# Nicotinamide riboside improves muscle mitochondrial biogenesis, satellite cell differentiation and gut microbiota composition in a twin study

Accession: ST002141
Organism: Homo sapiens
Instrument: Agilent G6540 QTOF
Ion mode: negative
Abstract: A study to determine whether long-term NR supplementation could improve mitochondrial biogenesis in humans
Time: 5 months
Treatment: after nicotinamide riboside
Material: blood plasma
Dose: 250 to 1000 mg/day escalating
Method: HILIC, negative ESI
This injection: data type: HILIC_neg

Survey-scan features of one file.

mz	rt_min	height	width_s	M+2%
422.996	9.56	8.0e2	6	-
418.997	9.57	8.7e2	7	-
490.997	9.58	1.0e3	13	-
432.997	9.58	8.3e2	15	-
332.999	9.60	1.0e3	10	-
540.991	9.60	8.3e2	14	-
294.986	9.60	8.0e2	18	-
438.989	9.61	9.3e2	4	-
340.998	9.61	8.7e2	7	-
324.992	9.64	9.1e2	20	-
302.989	9.65	1.0e3	5	-
537.002	9.66	9.0e2	17	-
344.988	9.66	8.0e2	13	-
692.999	9.66	7.9e2	9	-
356.995	9.69	1.1e3	21	-
414.999	9.69	8.2e2	17	-
468.993	9.69	8.0e2	31	-
434.994	9.70	9.9e2	15	-
400.993	9.71	9.2e2	12	-
423.002	9.71	8.3e2	4	-
368.989	9.72	1.0e3	9	-
396.992	9.72	8.0e2	17	-
372.999	9.73	9.6e2	7	-
300.993	9.74	8.9e2	35	-
420.992	9.74	8.6e2	4	-
510.999	9.74	8.2e2	6	-
390.996	9.74	8.2e2	19	-
392.984	9.74	8.1e2	5	-
648.996	9.74	7.9e2	22	-
1033.989	9.75	1.1e3	68	-
376.989	9.75	9.7e2	29	-
452.992	9.77	8.5e2	5	-
346.996	9.77	8.3e2	26	-
456.996	9.77	8.1e2	18	-
464.997	9.78	8.2e2	7	-
398.995	9.79	8.4e2	11	-
422.997	9.79	8.3e2	7	-
604.999	9.79	8.2e2	75	-
334.996	9.80	8.3e2	6	-
360.995	9.82	8.3e2	5	-
368.994	9.83	9.1e2	8	-
432.996	9.83	8.0e2	14	-
262.995	9.83	7.9e2	13	-
352.992	9.84	9.4e2	10	-
416.995	9.84	8.1e2	40	-
739.000	9.84	8.1e2	4	-
440.996	9.85	8.4e2	44	-
242.987	9.85	8.1e2	7	-
458.992	9.86	9.0e2	22	-
490.993	9.87	9.7e2	11	-
551.004	9.87	8.9e2	9	-
516.997	9.87	8.7e2	26	-
582.998	9.87	8.1e2	48	-
450.989	9.88	8.2e2	8	-
600.998	9.88	8.0e2	20	-
522.996	9.89	1.1e3	24	-
499.002	9.89	9.1e2	12	-
496.999	9.89	8.8e2	21	-
482.995	9.90	9.8e2	15	-
306.999	9.92	8.9e2	8	-
580.995	9.93	9.3e2	17	-
444.996	9.93	8.5e2	17	-
506.996	9.93	8.4e2	21	-
226.995	9.93	7.9e2	7	-
230.989	9.94	9.1e2	28	-
455.000	9.95	8.4e2	17	-
452.994	9.97	8.0e2	6	-
554.996	9.98	1.0e3	13	-
392.988	9.98	9.8e2	10	-
374.992	9.98	9.4e2	17	-
536.997	9.99	8.7e2	6	-
376.991	9.99	8.1e2	23	-
434.993	10.02	9.7e2	21	-
396.994	10.02	8.5e2	21	-
262.994	10.02	8.5e2	16	-
512.996	10.03	8.3e2	45	-
422.997	10.04	9.1e2	27	-
180.989	10.04	8.0e2	11	-
613.006	10.05	8.7e2	7	-
370.995	10.05	8.2e2	14	-
332.998	10.06	9.3e2	11	-
368.992	10.08	8.6e2	15	-
758.999	10.08	8.5e2	25	-
450.990	10.09	9.4e2	3	-
452.998	10.09	9.3e2	17	-
711.004	10.09	8.0e2	12	-
564.998	10.09	7.9e2	25	-
344.987	10.10	1.0e3	2	-
594.993	10.10	9.3e2	6	-
488.997	10.11	9.3e2	29	-
440.996	10.11	8.8e2	37	-
356.992	10.11	8.8e2	13	-
540.999	10.11	8.1e2	4	-
487.002	10.12	9.8e2	10	-
242.988	10.12	8.5e2	6	-
468.992	10.13	1.0e3	9	-
336.987	10.14	8.1e2	7	-
423.005	10.14	7.9e2	6	-
314.990	10.15	9.3e2	13	-
296.998	10.15	8.7e2	7	-
633.006	10.15	8.4e2	4	-
628.995	10.15	8.3e2	24	-
406.992	10.16	8.8e2	28	-
226.995	10.17	1.0e3	30	-
420.999	10.17	9.6e2	6	-
218.988	10.17	8.6e2	12	-
228.993	10.17	8.3e2	50	-
712.996	10.18	8.1e2	6	-
582.997	10.19	8.5e2	14	-
312.995	10.20	8.3e2	12	-
498.996	10.20	8.2e2	26	-
500.997	10.21	8.5e2	18	-
318.985	10.23	9.8e2	19	-
344.989	10.24	9.8e2	2	-
522.996	10.24	8.0e2	15	-
368.983	10.25	8.2e2	7	-
540.987	10.26	8.3e2	5	-
350.988	10.28	1.0e3	6	-
482.997	10.28	8.7e2	6	-
587.004	10.28	8.3e2	26	-
276.995	10.29	8.9e2	11	-
392.998	10.29	8.4e2	6	-
180.973	10.29	8.1e2	12	-
567.002	10.30	1.0e3	32	-
394.988	10.30	9.8e2	7	-
450.996	10.30	9.0e2	15	-
436.996	10.30	8.4e2	22	-
563.002	10.32	9.0e2	6	-
354.993	10.32	8.4e2	7	-
418.994	10.33	9.1e2	10	-
458.993	10.33	8.5e2	19	-
218.990	10.33	8.2e2	5	-
358.994	10.35	9.8e2	20	-
338.995	10.36	9.5e2	22	-
404.999	10.36	8.7e2	12	-
454.999	10.38	9.8e2	12	-
480.997	10.38	8.4e2	27	-
466.999	10.39	1.1e3	10	-
452.998	10.39	1.0e3	12	-
230.988	10.40	9.5e2	21	-
350.993	10.40	8.0e2	5	-
344.985	10.41	1.1e3	11	-
423.000	10.41	8.4e2	8	-
294.984	10.43	1.3e3	40	-
306.997	10.43	9.9e2	20	-
400.993	10.43	7.9e2	25	-
354.991	10.43	7.9e2	11	-
318.989	10.44	8.1e2	10	-
414.999	10.45	8.2e2	32	-
528.997	10.45	7.9e2	11	-
344.982	10.46	1.3e3	15	-
314.990	10.46	9.4e2	9	-
322.993	10.47	9.1e2	4	-
176.998	10.48	9.4e2	4	-
522.997	10.49	8.3e2	16	-
470.992	10.49	8.2e2	23	-
408.996	10.50	9.8e2	11	-
668.999	10.50	8.5e2	12	-
562.996	10.50	8.4e2	6	-
488.995	10.51	8.7e2	20	-
473.000	10.53	9.2e2	16	-
490.994	10.54	8.6e2	34	-
324.992	10.55	9.8e2	25	-
366.991	10.55	8.7e2	7	-
560.996	10.55	8.1e2	6	-
432.993	10.56	9.2e2	3	-
546.991	10.57	8.7e2	7	-
368.992	10.57	8.2e2	4	-
416.998	10.58	1.1e3	14	-
180.974	10.58	1.0e3	9	-
587.005	10.58	8.8e2	13	-
368.984	10.59	9.3e2	7	-
367.000	10.59	8.5e2	9	-
503.002	10.59	8.1e2	5	-
302.989	10.60	9.4e2	12	-
314.990	10.61	9.2e2	12	-
475.003	10.61	8.5e2	5	-
436.996	10.62	9.3e2	9	-
488.994	10.62	8.1e2	10	-
498.997	10.62	8.0e2	15	-
470.991	10.63	8.2e2	6	-
230.987	10.63	8.2e2	9	-
386.991	10.64	1.0e3	40	-
394.983	10.64	1.0e3	5	-
408.991	10.65	1.0e3	4	-
304.990	10.65	9.1e2	6	-
368.993	10.66	8.8e2	7	-
338.991	10.66	8.5e2	11	-
102.976	10.67	1.2e3	36	-
119.036	10.67	1.2e3	12	-
434.996	10.69	8.2e2	15	-
444.993	10.72	8.9e2	14	-
398.992	10.74	8.4e2	12	-
394.981	10.75	8.0e2	5	-
438.991	10.77	8.5e2	8	-
334.993	10.78	8.1e2	10	-
456.995	10.79	8.6e2	6	-
466.997	10.80	8.4e2	9	-
376.987	10.81	1.2e3	13	-
318.985	10.82	9.4e2	17	-
